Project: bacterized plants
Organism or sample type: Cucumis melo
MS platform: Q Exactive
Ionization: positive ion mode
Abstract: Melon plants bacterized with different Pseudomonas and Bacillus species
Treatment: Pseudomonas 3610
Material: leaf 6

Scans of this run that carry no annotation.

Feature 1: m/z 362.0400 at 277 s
{"data": [[85.9433,1],[98.9842,100],[100.9883,3],[108.9124,1],[174.9926,16],[176.9891,25],[210.2684,1],[252.9975,14],[254.9946,7],[317.2154,1],[331.0030,8]]}

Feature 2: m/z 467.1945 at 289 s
{"data": [[90.0938,4],[105.0340,11],[119.9667,5],[126.9965,5],[139.1085,4],[186.1146,4],[407.1750,17],[467.1934,100]]}

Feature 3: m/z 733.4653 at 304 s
{"data": [[78.9047,5],[115.0480,5],[137.0595,8],[142.9913,5],[184.0730,24],[191.1041,6],[204.1129,10],[277.1797,7],[283.9387,7],[301.1759,11],[450.4748,6],[462.4867,6],[505.8589,6],[733.4674,100]]}

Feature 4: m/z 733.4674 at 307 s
{"data": [[81.0702,3],[177.0893,13],[184.0733,17],[204.1123,13],[244.0920,4],[247.1290,3],[301.1771,22],[341.2097,7],[367.2237,11],[409.2326,4],[413.9189,3],[420.7109,4],[439.1949,4],[502.6917,4],[604.5437,4],[703.4529,7],[733.4697,100]]}

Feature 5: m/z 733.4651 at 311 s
{"data": [[75.0273,3],[123.8288,3],[159.9993,3],[184.0737,14],[191.1041,3],[204.1122,3],[243.1344,4],[247.1295,3],[301.1777,16],[341.2100,5],[397.2376,3],[422.9722,3],[521.3267,6],[682.3654,3],[703.4592,10],[733.4653,100]]}

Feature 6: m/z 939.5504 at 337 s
{"data": [[261.7377,3],[327.3665,3],[331.9117,3],[497.1799,20],[552.7043,3],[556.1956,100],[569.2078,5],[629.2263,66],[677.3754,4]]}

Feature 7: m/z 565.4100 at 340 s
{"data": [[81.0701,33],[93.0701,36],[95.0856,40],[97.0648,36],[105.0703,56],[107.0855,70],[109.1014,37],[119.0856,84],[121.1011,83],[131.0859,30],[133.1013,51],[135.1168,33],[143.0858,29],[145.1014,75],[157.1012,47],[159.1175,40],[169.1023,27],[171.1171,31],[173.1325,35],[197.1327,29],[209.1329,38],[565.4059,100]]}

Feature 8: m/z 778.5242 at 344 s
{"data": [[81.0700,4],[86.0966,14],[89.0597,3],[95.0859,3],[111.0442,3],[125.0000,4],[137.0599,29],[184.0735,100],[203.1790,3],[214.1237,3],[231.1740,4],[249.1851,3],[277.1802,34],[295.1895,4],[301.9936,2],[331.2618,3],[467.2979,3],[544.1141,3],[575.9709,3],[589.4476,34],[621.4738,11],[644.0995,3]]}

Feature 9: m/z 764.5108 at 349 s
{"data": [[81.0700,10],[83.0857,3],[85.1014,3],[109.1014,3],[111.0443,5],[125.0601,3],[133.1017,3],[137.0597,58],[147.1172,3],[149.0963,3],[161.0965,3],[161.1323,4],[175.1121,9],[203.1798,10],[231.1750,15],[249.1842,14],[277.1797,61],[280.2114,3],[295.1898,18],[575.5003,5],[589.4472,100],[621.4733,29]]}

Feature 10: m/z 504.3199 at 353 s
{"data": [[97.0653,2],[221.1542,2],[263.0468,26],[319.1095,50],[337.0434,2],[338.8816,2],[375.1729,100],[396.4777,2],[431.2368,38],[487.2982,25]]}

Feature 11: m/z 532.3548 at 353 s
{"data": [[82.9024,4],[182.0487,4],[209.8926,5],[263.0469,18],[319.1082,46],[375.1725,100],[431.2361,43],[487.2986,36],[532.3568,27]]}

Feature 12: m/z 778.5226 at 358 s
{"data": [[85.1015,3],[86.0964,2],[95.0857,9],[111.0439,10],[121.1015,3],[125.0602,2],[135.1163,4],[137.0598,47],[147.1173,4],[175.1119,3],[184.0737,14],[203.1798,5],[213.1616,2],[231.1745,13],[249.1853,18],[277.1801,71],[277.2101,3],[295.1903,25],[313.2714,2],[579.0830,3],[589.4468,100],[621.4726,27]]}

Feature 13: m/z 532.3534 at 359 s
{"data": [[76.9843,4],[255.0729,4],[258.9292,4],[263.0479,19],[319.1098,39],[375.1724,100],[431.2347,33],[456.2629,5],[487.2963,19],[532.3527,17]]}

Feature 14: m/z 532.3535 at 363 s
{"data": [[75.0575,4],[262.0771,5],[263.0471,24],[267.7177,5],[276.9034,5],[319.1095,32],[375.1723,100],[375.2108,21],[431.2316,33],[487.2933,19],[532.3540,29]]}

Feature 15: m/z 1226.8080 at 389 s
{"data": [[110.1043,2],[125.0601,2],[153.0552,2],[156.0111,2],[163.1120,7],[181.0492,14],[191.1069,10],[195.1024,2],[209.1172,45],[219.1019,7],[219.1747,32],[237.1123,100],[265.1790,3],[293.1742,30],[389.2520,2],[762.9816,2],[768.6710,2],[807.8719,2],[1098.1526,2]]}

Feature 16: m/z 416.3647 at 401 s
{"data": [[95.0854,2],[107.0492,2],[122.0728,3],[123.0804,2],[150.0677,25],[151.0755,100],[152.0834,11],[163.0756,2],[164.0834,5],[173.0962,2],[177.0908,4],[178.0948,2],[191.1068,29],[205.1222,2],[373.3085,1],[416.3651,89]]}

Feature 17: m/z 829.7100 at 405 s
{"data": [[83.0856,4],[95.0859,2],[97.1011,4],[151.0756,19],[191.1060,3],[253.1234,3],[269.1180,4],[271.1325,4],[281.1171,9],[283.1326,10],[284.1049,12],[285.1128,31],[286.1200,3],[297.1115,9],[299.1276,100],[301.1451,9],[550.4014,17],[551.4146,3],[563.4117,23],[565.4310,3],[605.4587,3],[829.7026,31]]}

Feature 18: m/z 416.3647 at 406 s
{"data": [[95.0856,2],[107.0493,1],[122.0729,3],[123.0805,3],[135.0805,2],[138.0675,2],[150.0677,23],[151.0755,100],[152.0835,11],[163.0759,2],[164.0832,5],[177.0912,4],[178.0949,1],[191.1069,28],[205.1229,2],[206.1264,1],[373.3117,1],[416.3652,93]]}

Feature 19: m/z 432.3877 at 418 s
{"data": [[121.0649,1],[122.0680,1],[136.0883,3],[137.0923,2],[138.0995,2],[149.0965,1],[150.1000,1],[164.0833,19],[164.1145,1],[165.0906,45],[166.0949,43],[167.0714,1],[167.0965,20],[168.0989,1],[178.0955,1],[192.1106,1],[205.1227,4],[206.1261,7],[207.1284,4],[333.9622,1],[432.3873,100]]}

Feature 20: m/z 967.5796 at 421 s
{"data": [[95.0244,5],[101.9596,4],[265.1330,7],[273.0824,6],[325.1547,6],[396.3396,6],[552.2370,6],[579.2204,8],[638.2345,12],[639.1464,7],[639.2472,100],[645.4246,7],[671.2720,27],[749.4692,6],[917.5402,29]]}

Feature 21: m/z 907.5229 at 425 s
{"data": [[278.1526,3],[325.0189,3],[495.1691,5],[496.1691,13],[541.2037,12],[563.2563,4],[569.2040,100],[597.1982,7],[628.2138,12],[629.2257,31],[835.0335,4]]}

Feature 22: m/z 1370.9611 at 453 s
{"data": [[183.0479,1],[295.9238,1],[327.0781,5],[383.1431,14],[439.2033,40],[495.2665,100],[551.3291,49],[607.3915,38],[663.4546,47],[708.5085,2],[749.2526,1],[750.9170,2],[914.9941,2],[933.9228,2]]}

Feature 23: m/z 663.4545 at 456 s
{"data": [[147.1164,1],[251.0463,2],[327.0783,29],[383.1410,46],[439.2036,65],[495.2662,100],[551.3289,39],[607.3915,20],[663.4544,4]]}

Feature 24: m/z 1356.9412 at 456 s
{"data": [[83.9270,2],[172.8449,3],[257.7327,3],[327.0777,3],[383.1418,14],[439.2052,48],[454.0968,3],[495.2662,100],[551.3297,48],[605.8229,3],[607.3936,36],[663.4534,62],[1164.9132,3]]}

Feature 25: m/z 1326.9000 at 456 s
{"data": [[78.1106,4],[80.0599,4],[106.1377,5],[233.0631,5],[326.9184,5],[327.0784,10],[383.1435,44],[384.1449,9],[439.2030,54],[440.2071,26],[495.2665,100],[496.2701,42],[551.3296,50],[552.3353,28],[603.5197,6],[607.3890,51],[608.3953,26],[663.4568,20],[664.4583,31],[1221.9714,6]]}

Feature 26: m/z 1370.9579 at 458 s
{"data": [[75.0957,2],[208.1984,2],[383.1408,20],[439.2042,47],[495.2663,100],[551.3287,56],[580.7988,2],[607.3919,60],[663.4543,91],[692.0233,2],[708.5106,3],[1343.4449,2]]}

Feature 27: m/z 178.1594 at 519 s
{"data": [[88.0216,11],[89.9634,2],[91.0544,14],[119.0492,44],[131.9743,11],[135.1034,2],[149.9853,2],[172.9530,2],[178.1592,100]]}

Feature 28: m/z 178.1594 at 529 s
{"data": [[88.0216,4],[91.0543,3],[113.9639,1],[119.0493,11],[121.0888,1],[131.9738,5],[135.1036,1],[149.1198,1],[149.9846,1],[150.0213,1],[172.9540,1],[178.1592,100]]}
